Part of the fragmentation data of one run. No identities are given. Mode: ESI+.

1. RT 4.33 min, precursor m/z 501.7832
strong (>30%): 159.093 373.186
medium (5-30%): 120.083 187.090 187.109 203.136 269.161 287.169 297.155 483.251

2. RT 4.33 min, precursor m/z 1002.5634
strong (>30%): 373.188 782.415 1002.567
medium (5-30%): 517.294 630.379 669.339 687.343 800.436 801.444 913.507

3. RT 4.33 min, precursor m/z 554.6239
strong (>30%): 230.078
medium (5-30%): 166.084 184.072 185.058 201.125 202.082 276.132 281.109 343.161 517.315

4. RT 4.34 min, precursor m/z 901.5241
strong (>30%): 770.427 901.524
medium (5-30%): 244.138 387.223 415.219 500.328 528.302 641.390 753.422 766.406

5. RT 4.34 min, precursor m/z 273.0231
strong (>30%): 202.080 203.085 238.056
medium (5-30%): 203.125 239.058 240.051
weak (<5%): 167.088 182.048 241.055 261.089

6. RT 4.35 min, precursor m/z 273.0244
strong (>30%): 202.076 203.086 238.056
medium (5-30%): 135.079 195.154 204.091 239.058 240.054 241.053 265.116

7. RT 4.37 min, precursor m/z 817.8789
strong (>30%): 120.083 187.145 817.880
medium (5-30%): 84.049 215.138 522.301 685.361 810.883 813.625 815.427

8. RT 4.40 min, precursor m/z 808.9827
strong (>30%): 707.924 808.985
medium (5-30%): 316.222 342.198 651.378 687.897 695.421 708.423 743.437 800.480

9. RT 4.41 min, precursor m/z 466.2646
strong (>30%): 86.101 132.103 159.092 272.172 373.183
medium (5-30%): 202.089 297.156 315.159 357.185 456.222

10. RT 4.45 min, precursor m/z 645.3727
strong (>30%): 229.154 645.366
medium (5-30%): 141.102 199.179 370.174 422.051 473.238 494.540 517.295 604.318

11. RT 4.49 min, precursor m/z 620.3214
strong (>30%): 207.112 235.109 564.315
medium (5-30%): 208.119 236.113 300.161 302.149 334.176 503.766 620.318

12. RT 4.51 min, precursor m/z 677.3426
strong (>30%): 120.083 202.083 331.141 349.152 448.222 564.307 677.336
medium (5-30%): 174.088 288.206 350.148

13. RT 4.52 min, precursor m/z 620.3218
strong (>30%): 207.113 235.110 564.310
medium (5-30%): 129.106 208.113 214.119 334.176 417.246 565.309 620.316

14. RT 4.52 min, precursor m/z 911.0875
strong (>30%): 911.074
medium (5-30%): 215.141 276.136 277.141 688.059 856.088 874.720 877.250 907.956 909.174

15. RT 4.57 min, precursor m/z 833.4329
strong (>30%): 229.154
medium (5-30%): 230.166 512.250 512.764 632.329 648.979 704.357 720.012 785.065 785.411

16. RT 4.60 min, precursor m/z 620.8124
strong (>30%): 129.104 187.149 207.115 215.136 229.153 242.153 289.188 334.175 412.200 614.674

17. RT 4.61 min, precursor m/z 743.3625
strong (>30%): 246.091 333.122 564.313 743.369
medium (5-30%): 201.070 288.204 462.180 480.195 677.392 734.356

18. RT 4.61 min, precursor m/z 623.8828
strong (>30%): 622.029
medium (5-30%): 187.146 215.139 247.110 248.118 302.170
weak (<5%): 458.778 477.718 543.270 622.231

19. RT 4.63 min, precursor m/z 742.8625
strong (>30%): 742.861
medium (5-30%): 246.090 333.122 417.245 435.175 480.192 564.309 579.254 677.312 735.358

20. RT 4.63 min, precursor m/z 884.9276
strong (>30%): 884.934
medium (5-30%): 229.152 238.115 258.110 363.148 448.218 562.258 754.905 810.233 832.898

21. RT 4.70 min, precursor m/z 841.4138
strong (>30%): 349.148 841.413
medium (5-30%): 175.131 276.136 350.155 460.241 784.897 796.883 833.603 839.655

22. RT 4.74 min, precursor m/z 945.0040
strong (>30%): 201.127 339.248 366.208 579.769 617.282 685.289 713.785 752.333 782.721 944.995

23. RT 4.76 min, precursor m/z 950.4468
strong (>30%): 950.440
medium (5-30%): 367.160 531.716 567.851 579.267 735.360 764.851 804.020 854.402 916.882

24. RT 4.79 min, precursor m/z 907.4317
strong (>30%): 907.432
medium (5-30%): 390.018 635.347 651.740 665.333 734.365 801.479 843.380 862.902 904.931

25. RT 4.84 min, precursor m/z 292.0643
strong (>30%): 158.979 160.975
medium (5-30%): 123.002 128.061 129.071 159.979
weak (<5%): 125.007 134.961 162.089 205.099

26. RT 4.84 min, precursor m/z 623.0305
strong (>30%): 133.087 275.045 623.035
medium (5-30%): 124.083 132.104 141.026 177.112 229.156 369.355 578.814

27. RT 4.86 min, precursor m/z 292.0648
strong (>30%): 158.979 160.976
medium (5-30%): 123.001 129.073 159.980
weak (<5%): 128.065 161.976 198.985 205.114 214.034

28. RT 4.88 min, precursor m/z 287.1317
strong (>30%): 165.071 166.079
medium (5-30%): 135.079 136.045 143.088 167.095 201.048 202.051 214.927 217.011

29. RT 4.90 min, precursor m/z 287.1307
strong (>30%): 165.073 166.080
medium (5-30%): 167.083 201.045 203.044
weak (<5%): 115.037 123.002 158.983 165.104 168.961

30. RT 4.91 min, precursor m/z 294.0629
strong (>30%): 158.978 160.975
medium (5-30%): 123.001 128.064 129.074 159.983 162.974
weak (<5%): 125.000 161.979 205.103

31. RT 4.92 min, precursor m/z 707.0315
strong (>30%): 229.155
medium (5-30%): 102.058 219.097 230.160 243.134 246.089 300.193 345.158 373.183 703.382

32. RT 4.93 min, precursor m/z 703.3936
strong (>30%): 229.154
medium (5-30%): 184.072 213.160 230.158 261.145 339.282 342.194 345.151 373.202 560.264

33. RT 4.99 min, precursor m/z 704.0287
strong (>30%): 174.087 202.085 229.154 349.151 704.031
medium (5-30%): 120.082 331.142 339.295 698.019 698.691

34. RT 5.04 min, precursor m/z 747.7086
strong (>30%): 104.056 246.090 333.119 462.181 747.708
medium (5-30%): 184.076 435.166 665.680 741.686 742.694

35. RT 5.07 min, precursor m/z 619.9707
strong (>30%): 120.080 260.111 271.181 275.038 277.036 288.206 292.063 306.075 564.309 565.310

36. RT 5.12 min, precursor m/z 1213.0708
strong (>30%): 275.039 277.034
medium (5-30%): 276.044 294.059 922.010
weak (<5%): 129.073 278.035 292.062 294.088 923.000

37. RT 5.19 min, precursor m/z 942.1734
strong (>30%): 287.174 450.228 606.676 723.623 756.382 829.113 867.061 868.413 896.808 935.925

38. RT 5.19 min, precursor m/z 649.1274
strong (>30%): 275.038 277.038
medium (5-30%): 137.085 158.977 160.976 191.076 276.039 278.040 306.078 496.087

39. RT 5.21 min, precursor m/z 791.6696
strong (>30%): 605.547 606.550
medium (5-30%): 102.058 391.714 437.194 603.536 607.550 756.788 761.391 791.671

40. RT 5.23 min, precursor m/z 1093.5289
strong (>30%): 1093.521
medium (5-30%): 156.047 779.002 823.259 877.869 939.435 985.127 990.358 1059.411 1059.893

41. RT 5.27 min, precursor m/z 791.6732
strong (>30%): 605.551 606.553
medium (5-30%): 120.083 138.068 155.010 572.260 603.528 604.536 607.554 791.681

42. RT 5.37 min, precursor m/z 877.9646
strong (>30%): 216.098 295.167 382.194 630.323 722.377 777.922 778.420 778.918 793.447 877.952

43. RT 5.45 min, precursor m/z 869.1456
strong (>30%): 175.095 203.087 260.110 345.196 373.190 504.234 605.542 804.752 865.445 866.083

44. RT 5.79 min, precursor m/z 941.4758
strong (>30%): 136.077 253.117 271.131 363.172 453.200 474.237 539.263 594.371 760.913 924.415

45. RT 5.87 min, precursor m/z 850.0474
strong (>30%): 807.994
medium (5-30%): 121.088 175.154 239.103 242.105 328.993 521.266 602.064 641.995 755.411

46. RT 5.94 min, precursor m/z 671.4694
strong (>30%): 129.106 186.125 548.422 566.422 671.466
medium (5-30%): 197.168 435.329 453.338 538.432 653.470

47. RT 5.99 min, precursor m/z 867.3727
strong (>30%): 453.164
medium (5-30%): 437.192 454.171 455.173 603.532 605.548
weak (<5%): 119.087 209.085 300.096 654.835

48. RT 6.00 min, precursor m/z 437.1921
strong (>30%): 437.192
medium (5-30%): 158.979
weak (<5%): 120.080 129.069 159.046 160.978 161.009 177.092 275.040 303.116

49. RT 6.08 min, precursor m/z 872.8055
strong (>30%): 437.190 453.170 454.167 455.167 462.341
medium (5-30%): 343.195 456.170 457.202 738.911 833.775

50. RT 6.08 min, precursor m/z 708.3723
strong (>30%): 437.194
medium (5-30%): 184.077 280.263 340.291 368.061 415.222 434.175 438.196 611.904 704.376

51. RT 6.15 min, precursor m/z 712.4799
strong (>30%): 280.262 281.275 437.195
medium (5-30%): 84.086 102.114 217.159 407.199 508.188 620.194 672.781

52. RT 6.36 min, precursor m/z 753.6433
strong (>30%): 136.076 184.075 187.145 283.128 361.272 363.285 389.302 392.292 611.540 613.549

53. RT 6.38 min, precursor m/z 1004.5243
strong (>30%): 136.078 283.130 414.170 415.166 513.238
medium (5-30%): 284.130 343.196 964.824 965.169 965.510

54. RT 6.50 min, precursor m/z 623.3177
strong (>30%): 95.092 129.104 155.015 177.163 283.033 339.294 363.287 426.335 475.987 540.006

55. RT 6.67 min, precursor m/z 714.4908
strong (>30%): 282.279
medium (5-30%): 184.075 283.281 300.293 339.296 577.513
weak (<5%): 264.263 265.266 551.217 576.539

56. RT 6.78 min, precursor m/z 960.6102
strong (>30%): 339.289 340.291 480.307
medium (5-30%): 481.314 522.353 544.333
weak (<5%): 149.125 341.293 545.332 730.649

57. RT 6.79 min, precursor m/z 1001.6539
strong (>30%): 184.073 522.352 523.359
medium (5-30%): 104.112 339.282 480.319 518.317 544.346 657.254
weak (<5%): 522.412

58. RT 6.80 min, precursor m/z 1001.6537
strong (>30%): 184.073 522.354
medium (5-30%): 110.081 283.136 339.284 340.297 480.321 523.364 544.325 759.392

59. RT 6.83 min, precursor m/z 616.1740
strong (>30%): 616.176
medium (5-30%): 118.096 254.013 259.070 284.289 475.218 555.175 557.167 558.167 581.080

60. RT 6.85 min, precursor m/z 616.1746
strong (>30%): 616.175
medium (5-30%): 173.065 184.073 284.297 302.301 475.207 478.223 557.155 558.164 614.166

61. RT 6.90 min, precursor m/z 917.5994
strong (>30%): 339.288 480.309 480.343 482.359
medium (5-30%): 438.293 481.307 481.353 482.259 483.361 544.338

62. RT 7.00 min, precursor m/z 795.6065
strong (>30%): 184.075
medium (5-30%): 185.074 605.534 606.553 607.556 608.546
weak (<5%): 184.114 265.254 340.285 737.540

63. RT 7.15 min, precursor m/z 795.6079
strong (>30%): 184.074
medium (5-30%): 606.558 607.551 608.556 795.602
weak (<5%): 86.101 146.982 185.075 605.553 653.550

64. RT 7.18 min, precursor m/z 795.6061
strong (>30%): 184.073
medium (5-30%): 185.077 605.549 606.554 607.552
weak (<5%): 86.100 186.080 247.245 265.256 795.614

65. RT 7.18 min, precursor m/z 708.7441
strong (>30%): 184.074
medium (5-30%): 268.232 341.300 467.345 564.544 565.554 652.469 705.594 706.596 708.754

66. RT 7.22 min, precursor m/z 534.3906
strong (>30%): 104.111 184.074 534.389
medium (5-30%): 86.101 120.055 169.088 185.084 210.973 327.189 447.218

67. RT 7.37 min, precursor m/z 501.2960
strong (>30%): 461.264
medium (5-30%): 341.304 443.257 462.268
weak (<5%): 129.057 164.008 361.267 363.314 477.221 486.292

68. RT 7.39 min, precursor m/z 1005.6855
strong (>30%): 524.368
medium (5-30%): 482.321 525.372 526.376
weak (<5%): 104.109 341.303 464.306 483.329 504.302 546.348

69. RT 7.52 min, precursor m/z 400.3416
strong (>30%): 85.032 144.103 400.339
medium (5-30%): 84.089 140.089 239.234 257.250 339.208 341.272 342.263

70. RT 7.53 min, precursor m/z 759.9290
strong (>30%): 184.074
medium (5-30%): 168.067 185.075 204.086 274.091 292.101 366.136 520.505 577.519 757.567

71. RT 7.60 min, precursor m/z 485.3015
strong (>30%): 445.265
medium (5-30%): 98.108 121.104 146.004 176.993 273.098 341.302 342.307 427.256 446.261

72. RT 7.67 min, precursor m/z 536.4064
strong (>30%): 104.112 184.076 536.403
medium (5-30%): 105.115 114.056 124.999 166.064 185.075 195.017 478.343

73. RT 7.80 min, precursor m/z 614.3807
strong (>30%): 138.058 168.068 204.089 264.268 366.135 502.497 520.507 521.519
medium (5-30%): 186.078 265.273

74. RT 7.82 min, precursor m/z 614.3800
strong (>30%): 138.057 168.068 264.269 520.510
medium (5-30%): 186.077 204.087 265.269 366.137 502.498 521.514

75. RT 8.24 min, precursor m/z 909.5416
strong (>30%): 184.073 283.018 628.534 629.546 909.546
medium (5-30%): 342.305 627.540 631.561 649.521 906.742

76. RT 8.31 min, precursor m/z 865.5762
strong (>30%): 184.072 603.533 604.531 605.550
medium (5-30%): 151.154 185.079 267.267 339.285 341.303 606.543

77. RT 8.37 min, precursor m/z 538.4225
strong (>30%): 104.109 184.074 538.419
medium (5-30%): 105.116 125.002 181.025 284.290
weak (<5%): 95.090 185.079 395.350

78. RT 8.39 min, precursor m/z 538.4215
strong (>30%): 104.110 184.074 538.420
medium (5-30%): 86.100 125.003 166.060 240.101 520.408 522.529 536.408

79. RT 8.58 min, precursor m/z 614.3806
strong (>30%): 138.057 204.088 264.270 520.511
medium (5-30%): 139.062 168.068 266.279 282.285 490.517 503.503

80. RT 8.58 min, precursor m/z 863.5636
strong (>30%): 184.074 603.536 604.532 605.549
medium (5-30%): 137.138 341.306 601.518 602.519 606.543 607.561

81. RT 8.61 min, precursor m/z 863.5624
strong (>30%): 184.076 603.534 604.535 605.546
medium (5-30%): 185.077 340.290 601.518 602.515 603.659 606.550

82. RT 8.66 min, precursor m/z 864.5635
strong (>30%): 184.076 603.531 604.535 605.549
medium (5-30%): 207.999 361.284 601.528 604.478 606.551 862.635

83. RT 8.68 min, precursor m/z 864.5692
strong (>30%): 184.075 603.537 604.537 605.551
medium (5-30%): 263.227 339.289 542.538 601.513 606.553 862.627

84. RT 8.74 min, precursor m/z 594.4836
strong (>30%): 104.111 184.073 594.482
medium (5-30%): 125.003
weak (<5%): 87.102 107.091 123.081 166.074 185.080 310.302

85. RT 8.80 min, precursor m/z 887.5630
strong (>30%): 184.075 341.303 627.531
medium (5-30%): 185.077 283.024 342.310 628.543 629.546 630.558 887.554

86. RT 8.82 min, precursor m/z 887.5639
strong (>30%): 184.074 341.302 627.535 628.539 629.544
medium (5-30%): 283.022 630.558 631.555 884.742 885.748

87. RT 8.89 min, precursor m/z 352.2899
strong (>30%): 184.074 264.269
medium (5-30%): 86.103 98.983 125.002 176.090 237.248 265.268
weak (<5%): 184.118 185.084

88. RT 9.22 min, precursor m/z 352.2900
strong (>30%): 184.076 264.270
medium (5-30%): 104.111 125.003 146.058 185.076 256.264 265.270 266.275
weak (<5%): 262.248

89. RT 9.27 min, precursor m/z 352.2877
strong (>30%): 184.075 264.270
medium (5-30%): 82.070 86.103 93.073 185.073 265.270
weak (<5%): 125.000 256.258 266.268

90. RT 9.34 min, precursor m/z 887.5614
strong (>30%): 184.075 341.302 627.529
medium (5-30%): 203.179 283.016 628.539 629.539 770.602 883.727 884.733

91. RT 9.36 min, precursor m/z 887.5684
strong (>30%): 184.073 627.530 629.537
medium (5-30%): 146.977 283.017 341.301 628.537 630.559 884.609 884.728

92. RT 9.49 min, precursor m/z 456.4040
strong (>30%): 85.033 144.107 456.402
medium (5-30%): 85.109 121.066 123.117 129.075 143.014 298.257 397.328

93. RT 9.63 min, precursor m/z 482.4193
strong (>30%): 85.033 324.272 482.420
medium (5-30%): 81.080 95.091 140.110 144.101 177.165 213.184 283.191

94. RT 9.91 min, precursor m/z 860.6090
strong (>30%): 184.074 262.252 518.492 519.495
medium (5-30%): 185.079 263.256 280.264 500.484 501.489 842.596

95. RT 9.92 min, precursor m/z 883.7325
strong (>30%): 184.076
medium (5-30%): 185.076 880.712 881.705
weak (<5%): 125.003 146.988 186.074 605.543 627.529 879.679

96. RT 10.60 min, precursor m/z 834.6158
strong (>30%): 184.074 361.275 474.372
medium (5-30%): 105.078 119.084 185.076 388.290 651.521 830.713 832.652

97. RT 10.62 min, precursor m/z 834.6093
strong (>30%): 184.075 185.082
medium (5-30%): 361.274 362.265 474.369 648.495 653.539 772.480 832.658 834.605

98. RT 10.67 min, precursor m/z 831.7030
strong (>30%): 184.075
medium (5-30%): 146.982 185.079 361.273 474.360 829.692 831.705
weak (<5%): 86.098 647.501 828.699

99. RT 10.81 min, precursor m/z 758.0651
strong (>30%): 184.074
weak (<5%): 185.078 756.550

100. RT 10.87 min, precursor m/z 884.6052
strong (>30%): 884.602
medium (5-30%): 184.074
weak (<5%): 185.076 263.121 324.151 539.529 627.519 628.398 880.707 881.718

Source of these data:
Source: Homo sapiens
Mass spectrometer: maXis
Study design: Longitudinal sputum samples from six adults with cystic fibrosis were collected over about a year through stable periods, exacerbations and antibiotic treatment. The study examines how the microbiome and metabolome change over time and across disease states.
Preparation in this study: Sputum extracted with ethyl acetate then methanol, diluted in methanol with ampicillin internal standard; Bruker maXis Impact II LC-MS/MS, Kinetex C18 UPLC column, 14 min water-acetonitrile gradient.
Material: sputum
Method: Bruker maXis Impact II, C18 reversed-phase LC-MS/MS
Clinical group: cystic fibrosis
Extract: ethyl acetate and methanol
Study: Longitudinal CF Sputum Samples
Keywords: Cystic Fibrosis
MassIVE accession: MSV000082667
